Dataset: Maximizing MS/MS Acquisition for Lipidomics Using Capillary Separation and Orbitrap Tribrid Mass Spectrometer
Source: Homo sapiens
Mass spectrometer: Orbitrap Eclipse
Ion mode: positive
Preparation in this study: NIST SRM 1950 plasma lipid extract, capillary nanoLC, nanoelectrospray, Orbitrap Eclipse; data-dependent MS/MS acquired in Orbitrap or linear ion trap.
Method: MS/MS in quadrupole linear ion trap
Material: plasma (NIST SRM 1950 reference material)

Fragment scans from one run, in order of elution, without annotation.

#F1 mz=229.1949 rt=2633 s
100.089	999
69.014	138
114.104	106
95.114	71
115.022	71
54.965	62
88.119	57
151.018	50
133.090	37
105.019	35

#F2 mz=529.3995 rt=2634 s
184.081	999
104.054	768
102.070	346
511.445	200
103.070	97
411.211	28
85.106	27
284.212	22
258.043	21
88.915	21

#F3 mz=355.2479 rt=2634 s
285.052	999
73.005	634
91.049	630
57.000	273
249.103	250
269.018	210
267.112	159
147.108	77
165.142	76
149.044	71

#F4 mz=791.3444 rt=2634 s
184.060	999
142.033	446
315.235	221
775.190	179
314.318	164
774.802	101
651.495	96
775.578	75
121.001	60
88.086	49

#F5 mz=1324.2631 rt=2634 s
673.592	999
673.936	286
369.103	126
305.203	120
259.047	99
97.112	89
662.984	79
1076.496	73
1023.090	72
108.968	72

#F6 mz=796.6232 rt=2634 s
184.018	999
185.046	130
524.468	119
552.508	54
86.101	46
551.596	35
738.426	31
523.499	28
656.554	20

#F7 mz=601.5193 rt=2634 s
80.997	999
95.103	890
109.121	631
66.981	535
121.090	399
68.959	343
123.078	298
265.146	293
263.191	291
93.120	272

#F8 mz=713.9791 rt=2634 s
508.995	999
424.815	923
466.926	654
382.687	567
576.982	465
481.865	375
354.707	314
540.904	309
604.025	295
512.764	257

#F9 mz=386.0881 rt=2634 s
357.735	999
226.034	552
225.015	416
300.124	236
222.091	229
239.016	202
239.983	188
74.023	152
148.988	150
166.973	149

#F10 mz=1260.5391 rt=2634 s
618.836	999
510.003	553
482.020	517
494.788	399
624.744	375
369.265	322
467.116	257
546.948	241
354.849	236
553.042	230

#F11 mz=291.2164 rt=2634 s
121.067	999
197.089	393
56.936	295
123.041	220
105.049	195
273.098	144
85.118	139
68.971	130
95.034	123
179.076	120

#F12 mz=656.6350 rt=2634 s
532.945	999
505.941	369
411.185	312
514.880	268
383.343	256
472.760	231
557.045	203
508.934	200
430.855	192
529.973	165
